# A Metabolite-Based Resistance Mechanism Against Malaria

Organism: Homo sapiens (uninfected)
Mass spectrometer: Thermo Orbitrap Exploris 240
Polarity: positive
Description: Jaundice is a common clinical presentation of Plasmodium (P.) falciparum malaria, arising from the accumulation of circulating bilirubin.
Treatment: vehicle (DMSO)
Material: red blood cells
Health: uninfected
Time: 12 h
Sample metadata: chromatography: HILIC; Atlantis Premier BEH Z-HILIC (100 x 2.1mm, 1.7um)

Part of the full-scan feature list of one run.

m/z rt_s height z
892.2917 998 1.8e5 -
758.3496 998 1.5e5 -
896.6434 998 1.0e5 -
801.3137 998 9.2e4 -
844.8875 999 2.2e5 -
800.3677 999 1.8e5 -
800.7368 999 1.3e5 -
840.1617 999 1.1e5 -
838.8312 999 1.1e5 -
895.3490 999 1.0e5 -
838.6649 999 9.9e4 -
845.8310 999 9.4e4 -
149.9526 999 6.2e4 -
116.1068 999 6.0e4 -
891.9982 1000 3.2e5 -
842.3323 1000 3.0e5 3
891.8805 1000 2.0e5 -
892.5268 1000 1.9e5 -
799.7897 1000 1.5e5 -
760.3998 1000 1.5e5 -
758.2994 1000 1.4e5 -
151.0962 1000 1.2e5 -
804.7354 1000 1.0e5 -
842.4987 1001 4.1e5 -
892.1750 1001 3.6e5 -
723.2881 1001 2.8e5 -
892.3519 1001 2.8e5 -
798.4740 1001 2.8e5 -
798.1571 1001 2.6e5 -
842.8326 1001 2.0e5 -
800.5772 1001 1.9e5 -
850.4399 1001 1.5e5 -
846.1085 1001 1.5e5 -
801.7883 1001 1.5e5 -
800.9474 1001 1.5e5 -
800.8403 1001 1.3e5 -
806.4185 1001 1.2e5 -
848.3277 1001 1.1e5 -
861.8622 1001 1.1e5 -
796.4739 1001 9.9e4 -
764.1989 1001 9.8e4 -
841.9998 1001 8.4e4 -
843.9990 1002 3.4e5 1
842.9424 1002 2.8e5 -
892.0570 1002 2.3e5 -
423.9544 1002 2.0e5 -
146.0296 1002 1.9e5 -
894.7016 1002 1.7e5 -
800.5248 1002 1.6e5 -
840.7205 1002 1.5e5 -
846.3852 1002 1.4e5 -
894.7612 1002 1.3e5 -
339.9664 1002 1.2e5 -
82.5369 1002 1.2e5 -
425.9516 1002 1.2e5 -
758.1501 1002 1.1e5 -
146.1650 1002 1.0e5 -
299.9633 1002 9.5e4 -
804.2058 1002 9.5e4 -
851.2163 1002 8.9e4 -
223.9886 1003 5.1e5 1
798.3158 1003 3.9e5 -
798.2627 1003 3.8e5 -
798.3676 1003 3.6e5 -
798.4213 1003 3.4e5 -
758.4502 1003 3.0e5 -
842.7768 1003 2.8e5 -
892.1159 1003 2.8e5 -
192.0615 1003 2.5e5 -
801.7346 1003 2.3e5 -
170.0464 1003 2.2e5 -
799.6846 1003 2.2e5 -
758.5504 1003 2.1e5 -
844.8313 1003 2.1e5 2
309.9741 1003 2.0e5 -
847.4956 1003 1.9e5 2
798.5786 1003 1.8e5 -
760.6499 1003 1.8e5 -
846.2203 1003 1.7e5 1
845.1090 1003 1.7e5 -
846.3307 1003 1.6e5 -
781.4234 1003 1.6e5 -
800.3144 1003 1.4e5 -
859.7653 1003 1.4e5 -
378.9955 1003 1.3e5 -
807.6284 1003 1.3e5 -
806.6820 1003 1.3e5 -
801.4722 1003 1.2e5 -
898.0541 1003 1.1e5 -
355.9795 1003 1.1e5 -
847.4418 1003 1.1e5 -
850.3868 1003 9.6e4 -
843.0547 1003 9.4e4 -
239.9663 1003 7.1e4 -
241.9993 1004 5.1e5 1
842.5547 1004 4.2e5 3
800.6313 1004 3.7e5 -
842.2759 1004 3.1e5 3
337.9690 1004 2.9e5 -
94.0449 1004 2.6e5 -
892.2333 1004 2.5e5 -
760.6003 1004 2.3e5 -
123.0401 1004 1.8e5 -
844.7200 1004 1.7e5 2
844.1106 1004 1.7e5 -
758.2491 1004 1.6e5 -
848.8306 1004 1.6e5 -
840.7756 1004 1.5e5 -
847.3291 1004 1.5e5 -
859.5649 1004 1.5e5 -
781.6061 1004 1.4e5 -
891.3525 1004 1.4e5 -
859.9657 1004 1.3e5 -
859.8658 1004 1.3e5 -
338.9695 1004 1.2e5 -
849.9420 1004 1.2e5 -
424.9553 1004 1.2e5 -
847.8843 1004 1.2e5 -
797.5805 1004 1.1e5 -
73.5317 1004 1.1e5 -
803.9500 1004 9.2e4 -
858.1100 1004 8.8e4 -
891.9399 1005 4.7e5 -
893.5273 1005 2.7e5 1
844.9423 1005 2.6e5 -
844.0543 1005 2.3e5 -
799.7356 1005 1.8e5 -
800.7875 1005 1.8e5 -
846.1624 1005 1.7e5 -
758.5001 1005 1.7e5 -
846.2730 1005 1.7e5 -
758.6004 1005 1.4e5 -
846.5541 1005 1.3e5 -
760.7490 1005 1.2e5 -
844.2209 1005 8.6e4 -
848.7174 1005 8.3e4 -
798.2097 1006 3.3e5 -
859.6662 1006 2.3e5 -
891.7054 1006 1.5e5 -
843.2765 1006 1.5e5 -
797.9471 1006 1.3e5 -
291.9761 1006 1.3e5 -
848.0536 1006 1.3e5 -
852.3837 1006 1.3e5 -
800.9994 1006 1.2e5 -
781.5149 1006 1.2e5 -
896.2917 1006 1.2e5 -
851.3838 1006 1.0e5 -
806.9994 1006 9.2e4 -
799.5801 1007 4.2e5 -
842.3873 1007 2.9e5 3
760.4995 1007 2.6e5 -
760.4495 1007 2.1e5 -
800.4734 1007 2.1e5 -
800.4202 1007 2.1e5 -
801.8409 1007 2.0e5 -
802.7865 1007 1.8e5 -
894.6436 1007 1.4e5 -
893.7027 1007 1.3e5 -
846.9388 1007 1.2e5 -
847.6623 1007 1.2e5 -
798.6312 1007 1.2e5 -
781.6975 1007 1.2e5 -
838.9424 1007 7.0e4 -
800.6839 1008 2.5e5 1
798.0523 1008 2.5e5 -
721.2870 1008 2.5e5 -
801.9430 1008 1.1e5 -
839.1082 1008 1.1e5 -
891.5262 1008 8.0e4 -
781.7890 1008 7.6e4 -
845.0535 1009 2.3e5 -
798.5264 1009 2.1e5 -
844.7753 1009 1.8e5 -
848.2167 1009 1.2e5 -
891.7641 1009 1.1e5 -
842.4429 1009 3.1e5 -
759.7009 1009 2.0e5 1
758.3498 1009 1.6e5 -
800.1037 1009 1.1e5 -
845.8285 1009 9.6e4 -
895.7597 1009 8.6e4 -
798.1045 1010 2.4e5 -
891.8214 1010 2.0e5 -
801.5770 1010 1.0e5 -
843.1671 1010 7.6e4 -
892.5859 1010 6.9e4 -
794.7883 1011 1.4e5 -
889.9961 1011 8.1e4 -
847.1645 1011 7.7e4 -
721.1437 1012 1.5e5 -
797.9993 1012 1.4e5 -
892.6441 1012 1.3e5 -
838.8301 1012 1.1e5 -
888.1152 1012 9.7e4 -
845.9410 1012 8.4e4 -
887.4692 1012 6.9e4 -
803.4722 1012 5.2e4 -
799.9457 1013 1.2e5 -
797.8436 1013 1.1e5 -
802.5764 1013 9.0e4 -
798.8944 1013 8.7e4 -
846.3300 1013 8.1e4 -
832.4142 1013 7.8e4 -
723.4308 1014 1.3e5 -
840.6119 1014 1.3e5 -
841.6118 1015 4.6e5 -
840.6644 1015 1.3e5 -
893.6455 1015 1.3e5 -
893.8787 1015 8.7e4 -
889.7040 1016 1.0e5 -
890.2933 1016 8.1e4 -
758.2008 1016 7.0e4 -
794.1034 1016 6.4e4 -
344.2274 1016 5.3e4 -
723.3358 1017 2.5e5 -
723.1927 1017 2.0e5 -
892.4700 1017 1.4e5 -
891.2936 1017 1.3e5 -
793.9453 1017 1.1e5 -
891.4693 1017 1.1e5 -
896.5234 1017 1.0e5 -
802.4718 1017 8.3e4 -
614.1619 1017 8.2e4 -
803.3153 1017 7.1e4 -
757.4516 1018 3.4e5 -
840.3873 1018 1.5e5 -
894.1724 1018 1.4e5 -
723.0965 1018 1.1e5 -
832.2712 1018 7.0e4 -
803.6295 1018 5.9e4 -
896.4059 1018 5.8e4 -
186.2213 1018 4.6e4 -
796.2094 1019 1.2e5 -
892.8220 1019 9.3e4 -
891.4108 1019 9.2e4 -
805.8448 1019 7.7e4 -
849.0521 1019 7.1e4 -
840.3308 1020 2.0e5 -
839.0520 1020 1.2e5 -
756.4502 1020 1.2e5 -
850.2236 1020 1.1e5 -
838.6083 1020 1.0e5 -
889.9407 1020 9.8e4 -
843.1101 1020 9.1e4 -
896.3680 1020 8.7e4 -
756.4990 1020 8.6e4 -
850.1688 1020 6.4e4 -
125.0707 1020 5.3e4 -
896.6421 1020 5.0e4 -
126.0547 1020 4.9e4 -
894.0550 1021 1.1e5 -
796.5271 1021 9.9e4 -
839.6643 1021 8.7e4 2
797.6835 1021 8.4e4 -
845.7738 1021 7.0e4 3
128.0704 1021 6.5e4 -
798.8445 1021 6.2e4 -
368.2191 1021 4.9e4 -
892.9394 1022 2.0e5 -
894.2905 1022 1.5e5 -
802.4179 1022 1.3e5 1
894.2311 1022 1.2e5 -
799.9974 1022 1.2e5 -
845.1631 1022 1.1e5 -
721.0487 1022 9.8e4 -
801.5237 1022 9.5e4 -
893.8193 1022 8.4e4 -
890.2353 1022 6.0e4 -
779.8823 1022 2.5e5 -
76.0391 1022 2.4e5 -
64.0156 1022 2.1e5 -
844.2747 1022 1.4e5 -
846.7732 1022 1.3e5 -
894.4666 1022 1.3e5 -
802.2077 1022 1.2e5 -
714.8925 1022 1.2e5 -
891.5849 1022 1.1e5 -
845.8304 1022 9.3e4 -
888.0570 1022 7.5e4 -
759.5520 1023 3.9e5 -
890.4696 1023 3.1e5 -
721.1915 1023 2.2e5 -
841.7789 1023 2.0e5 -
723.1448 1023 1.4e5 -
170.1173 1023 1.3e5 -
890.3514 1023 1.3e5 -
847.9415 1023 1.2e5 -
759.1016 1023 1.2e5 -
892.7609 1023 1.2e5 -
756.3494 1023 1.1e5 -
889.9995 1023 1.1e5 -
891.6464 1023 8.7e4 -
352.2452 1023 5.6e4 -
759.7509 1024 1.4e5 -
846.6630 1024 1.4e5 -
850.4466 1024 1.2e5 -
889.7629 1024 1.1e5 -
888.2919 1024 9.9e4 -
896.8194 1024 9.7e4 -
841.8876 1024 7.6e4 -
894.7028 1024 7.5e4 -
104.0704 1024 5.6e4 -
843.3887 1025 1.8e5 -
842.9986 1025 1.7e5 -
802.2605 1025 1.3e5 -
838.9426 1025 1.3e5 2
762.2480 1025 9.9e4 -
188.1278 1025 9.4e4 -
889.5268 1025 8.2e4 -
889.1754 1025 7.9e4 -
799.5803 1026 3.1e5 -
891.1778 1026 2.4e5 -
796.7897 1026 1.9e5 -
721.4305 1026 1.1e5 -
888.2325 1026 1.0e5 -
848.3293 1026 6.5e4 -
794.6301 1026 5.2e4 -
757.3513 1027 5.1e5 -
779.3352 1027 2.5e5 -
757.5013 1027 2.5e5 -
838.8862 1027 1.4e5 -
846.8851 1027 1.2e5 -
805.7396 1027 1.1e5 -
891.5267 1027 1.1e5 -
850.5005 1027 1.1e5 -
802.3657 1027 9.5e4 -
803.8918 1027 7.5e4 -
838.1069 1027 7.4e4 -
832.3410 1027 6.4e4 -
250.1773 1027 6.4e4 -
757.2512 1028 4.8e5 -
841.6676 1028 3.5e5 -
797.4224 1028 3.2e5 -
800.0503 1028 1.5e5 -
893.9956 1028 1.5e5 -
192.9759 1028 1.4e5 -
844.2189 1028 1.4e5 -
149.9525 1028 1.1e5 -
850.3897 1028 1.1e5 -
848.2746 1028 1.0e5 -
760.2481 1028 9.9e4 -
756.3983 1028 9.0e4 -
845.9638 1028 9.0e4 -
893.7001 1028 7.9e4 -
850.6681 1028 7.8e4 -
845.6063 1028 7.5e4 -
850.1143 1028 6.4e4 -
374.3007 1028 5.1e4 -
759.6516 1029 2.7e5 -
796.2097 1029 1.8e5 -
757.6021 1029 1.5e5 -
889.8217 1029 1.4e5 -
841.8334 1029 1.3e5 -
891.2354 1029 1.3e5 -
802.3134 1029 1.2e5 -
801.4167 1029 1.0e5 -
756.4495 1029 9.8e4 -
893.5870 1029 9.8e4 -
794.5242 1029 9.6e4 -
893.7613 1029 8.6e4 -
761.4483 1029 7.0e4 -
721.2397 1030 2.1e5 -
796.1577 1030 1.5e5 -
896.7023 1030 1.2e5 -
891.3529 1030 1.1e5 -
194.9747 1030 1.0e5 -
797.8424 1030 9.9e4 -
798.9460 1030 9.9e4 -
838.7205 1030 9.1e4 -
115.0864 1030 6.6e4 -
714.9761 1030 4.8e4 -
843.5562 1031 4.2e5 -
840.9995 1031 3.0e5 -
723.2397 1031 2.4e5 -
800.6835 1031 1.7e5 -
758.4002 1031 1.6e5 -
796.0524 1031 1.4e5 -
896.5246 1031 1.4e5 -
840.2208 1031 1.2e5 -
842.0552 1031 1.1e5 -
857.0678 1031 1.1e5 -
758.8014 1031 9.1e4 -
838.2741 1031 8.8e4 -
797.3169 1032 5.0e5 -
757.1509 1032 4.6e5 -
797.3698 1032 4.4e5 -
857.5688 1032 4.1e5 -
844.6079 1032 1.5e5 -
847.1094 1032 1.3e5 -
714.5579 1032 1.3e5 -
857.9700 1032 1.3e5 -
721.0962 1032 1.2e5 -
894.4677 1032 1.1e5 -
882.4654 1032 1.1e5 -
892.4115 1032 1.1e5 -
896.7571 1032 1.1e5 -
845.0545 1032 1.0e5 -
838.4408 1032 1.0e5 -
892.5295 1032 9.5e4 -
